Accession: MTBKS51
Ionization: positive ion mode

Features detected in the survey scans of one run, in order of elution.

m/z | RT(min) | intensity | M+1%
804.102 | 0.93 | 1.5e2 | -
505.159 | 0.93 | 1.2e2 | -
448.158 | 0.93 | 1.1e2 | -
163.062 | 0.93 | 1.1e2 | -
802.123 | 0.93 | 9.5e1 | -
1163.229 | 0.93 | 8.0e1 | -
326.105 | 0.93 | 7.6e1 | -
1146.189 | 0.93 | 7.4e1 | -
541.113 | 0.93 | 6.4e1 | -
462.172 | 0.93 | 5.8e1 | -
106.052 | 0.93 | 4.9e1 | -
225.018 | 0.93 | 4.3e1 | -
351.068 | 0.93 | 4.2e1 | -
522.183 | 0.93 | 3.9e1 | -
1027.340 | 0.93 | 3.9e1 | -
719.098 | 0.93 | 3.5e1 | -
109.029 | 0.93 | 3.5e1 | -
440.048 | 0.94 | 1.5e2 | -
681.125 | 0.94 | 1.4e2 | -
1101.128 | 0.94 | 1.4e2 | -
915.023 | 0.94 | 1.3e2 | -
570.100 | 0.94 | 1.2e2 | -
504.158 | 0.94 | 1.2e2 | -
132.049 | 0.94 | 1.2e2 | -
177.041 | 0.94 | 1.1e2 | -
837.102 | 0.94 | 1.0e2 | 42
118.034 | 0.94 | 9.4e1 | -
980.150 | 0.94 | 9.1e1 | -
141.020 | 0.94 | 8.5e1 | -
124.041 | 0.94 | 8.2e1 | -
189.042 | 0.94 | 7.2e1 | -
1177.218 | 0.94 | 6.5e1 | -
598.140 | 0.94 | 5.9e1 | -
115.041 | 0.94 | 5.5e1 | -
134.045 | 0.94 | 4.2e1 | -
146.063 | 0.95 | 7.0e1 | -
133.060 | 0.95 | 6.7e1 | -
337.083 | 0.95 | 6.1e1 | -
491.971 | 0.95 | 5.1e1 | -
174.077 | 0.95 | 5.1e1 | -
1201.173 | 0.95 | 5.0e1 | -
966.961 | 0.96 | 6.8e1 | -
129.022 | 0.96 | 5.6e1 | -
308.091 | 0.96 | 3.4e1 | -
460.197 | 0.99 | 7.3e1 | -
265.014 | 0.99 | 5.1e1 | -
174.891 | 0.99 | 3.5e1 | -
118.087 | 1.00 | 1.3e2 | -
277.031 | 1.00 | 8.9e1 | -
277.026 | 1.01 | 9.5e1 | -
230.990 | 1.01 | 6.9e1 | -
495.004 | 1.03 | 8.1e1 | -
263.091 | 1.05 | 4.5e1 | -
189.038 | 1.07 | 3.6e1 | -
189.041 | 1.11 | 3.7e1 | -
157.016 | 1.11 | 3.6e1 | -
141.019 | 1.11 | 3.5e1 | -
263.086 | 1.12 | 4.1e1 | -
358.095 | 1.14 | 3.5e1 | -
491.965 | 1.16 | 3.6e1 | -
233.059 | 1.19 | 4.5e1 | -
158.961 | 1.19 | 4.2e1 | -
177.040 | 1.20 | 6.0e1 | -
141.019 | 1.22 | 7.7e1 | -
229.954 | 1.22 | 3.7e1 | -
256.083 | 1.23 | 6.4e1 | -
124.042 | 1.23 | 4.6e1 | -
382.032 | 1.28 | 1.1e2 | -
396.992 | 1.28 | 8.9e1 | -
118.034 | 1.28 | 5.4e1 | -
162.075 | 1.29 | 4.2e1 | -
277.029 | 1.30 | 1.4e2 | -
233.060 | 1.31 | 4.1e1 | -
491.973 | 1.34 | 4.4e1 | -
358.091 | 1.35 | 4.8e1 | -
338.103 | 1.36 | 3.4e1 | -
128.952 | 1.37 | 4.7e1 | -
130.968 | 1.37 | 3.9e1 | -
169.038 | 1.38 | 5.5e1 | -
150.059 | 1.42 | 1.2e2 | 12
346.042 | 1.42 | 5.1e1 | -
668.065 | 1.42 | 3.5e1 | -
104.053 | 1.43 | 3.8e1 | -
133.034 | 1.44 | 7.4e1 | -
360.997 | 1.44 | 4.4e1 | -
615.158 | 1.45 | 1.3e2 | -
251.067 | 1.45 | 4.7e1 | -
162.023 | 1.45 | 1.2e2 | 9
233.059 | 1.46 | 1.5e2 | -
308.515 | 1.46 | 1.1e2 | -
308.593 | 1.46 | 5.8e1 | -
332.132 | 1.46 | 3.8e1 | -
482.097 | 1.47 | 1.5e2 | 24
340.078 | 1.47 | 1.2e2 | 19
798.031 | 1.47 | 7.5e1 | -
799.030 | 1.47 | 6.5e1 | 50
664.098 | 1.48 | 1.2e2 | -
783.073 | 1.48 | 7.7e1 | 39
524.050 | 1.48 | 4.3e1 | -
665.154 | 1.49 | 1.5e2 | 25
748.110 | 1.49 | 3.5e1 | -
428.035 | 1.50 | 3.7e1 | -
462.003 | 1.56 | 7.2e1 | -
875.074 | 1.56 | 7.0e1 | -
966.945 | 1.56 | 5.2e1 | -
932.992 | 1.56 | 3.8e1 | -
899.038 | 1.56 | 1.3e2 | 31
438.048 | 1.56 | 9.6e1 | -
462.010 | 1.56 | 8.0e1 | -
325.075 | 1.56 | 6.3e1 | -
913.030 | 1.56 | 5.9e1 | 34
132.050 | 1.56 | 5.7e1 | -
128.056 | 1.56 | 5.6e1 | -
382.052 | 1.56 | 5.2e1 | -
380.076 | 1.56 | 3.5e1 | -
146.064 | 1.57 | 1.0e2 | -
398.052 | 1.57 | 6.2e1 | -
276.000 | 1.57 | 5.7e1 | -
946.025 | 1.57 | 5.1e1 | -
397.046 | 1.57 | 4.9e1 | -
490.958 | 1.57 | 4.8e1 | -
477.998 | 1.57 | 4.1e1 | -
297.952 | 1.57 | 3.4e1 | -
128.053 | 1.58 | 4.6e1 | -
460.018 | 1.58 | 3.5e1 | -
228.968 | 1.65 | 1.0e2 | -
158.006 | 1.66 | 3.6e1 | -
211.965 | 1.67 | 1.1e2 | -
326.964 | 1.67 | 9.3e1 | 16
256.965 | 1.67 | 5.8e1 | -
298.012 | 1.67 | 4.9e1 | -
228.007 | 1.68 | 4.6e1 | -
298.009 | 1.68 | 4.0e1 | -
128.952 | 1.73 | 3.7e1 | -
141.960 | 1.74 | 1.3e2 | -
186.962 | 1.76 | 4.3e1 | -
143.958 | 1.76 | 3.4e1 | -
307.076 | 1.78 | 3.6e1 | -
270.098 | 1.80 | 7.5e1 | -
312.128 | 1.86 | 5.3e1 | -
482.102 | 1.86 | 5.0e1 | -
346.049 | 1.86 | 4.9e1 | -
308.083 | 1.88 | 1.1e2 | -
484.112 | 1.88 | 1.0e2 | -
355.073 | 1.88 | 5.4e1 | -
241.151 | 1.88 | 3.9e1 | -
538.118 | 1.88 | 3.5e1 | -
613.152 | 1.89 | 1.5e2 | -
165.055 | 1.89 | 1.3e2 | -
136.078 | 1.89 | 5.8e1 | -
614.144 | 1.89 | 4.9e1 | 60
241.152 | 1.94 | 4.6e1 | -
414.158 | 1.95 | 5.2e1 | -
139.006 | 1.95 | 3.7e1 | -
160.081 | 1.97 | 1.1e2 | -
507.985 | 1.97 | 4.6e1 | -
505.978 | 1.98 | 1.1e2 | -
425.017 | 1.99 | 9.9e1 | 33
138.092 | 2.00 | 9.2e1 | -
473.202 | 2.00 | 9.0e1 | -
143.036 | 2.01 | 3.9e1 | -
412.157 | 2.02 | 5.4e1 | -
154.053 | 2.03 | 3.6e1 | -
147.050 | 2.04 | 5.9e1 | -
152.058 | 2.04 | 5.0e1 | -
284.096 | 2.05 | 4.8e1 | -
133.107 | 2.06 | 4.3e1 | -
128.953 | 2.06 | 6.1e1 | -
392.110 | 2.06 | 5.8e1 | -
392.104 | 2.08 | 3.4e1 | -
613.180 | 2.10 | 5.9e1 | -
1225.343 | 2.10 | 3.4e1 | 53
195.070 | 2.14 | 3.5e1 | -
342.135 | 2.17 | 6.8e1 | -
124.041 | 2.18 | 1.4e2 | -
286.089 | 2.18 | 3.6e1 | -
291.083 | 2.19 | 7.7e1 | -
275.110 | 2.19 | 6.4e1 | -
147.049 | 2.19 | 5.2e1 | -
165.060 | 2.20 | 6.0e1 | -
277.084 | 2.20 | 4.5e1 | -
130.968 | 2.22 | 9.2e1 | -
306.099 | 2.24 | 5.2e1 | -
158.004 | 2.25 | 1.0e2 | -
323.060 | 2.27 | 3.4e1 | -
111.022 | 2.31 | 3.5e1 | -
158.006 | 2.37 | 8.2e1 | -
101.043 | 2.37 | 4.2e1 | -
129.039 | 2.38 | 7.1e1 | -
180.066 | 2.39 | 1.4e2 | -
227.074 | 2.39 | 1.3e2 | -
186.958 | 2.40 | 6.1e1 | -
508.138 | 2.41 | 4.7e1 | -
192.066 | 2.42 | 7.1e1 | -
357.994 | 2.44 | 6.5e1 | -
125.024 | 2.44 | 5.6e1 | -
138.055 | 2.45 | 1.0e2 | -
158.007 | 2.45 | 8.8e1 | -
322.104 | 2.45 | 5.2e1 | -
329.052 | 2.45 | 4.8e1 | -
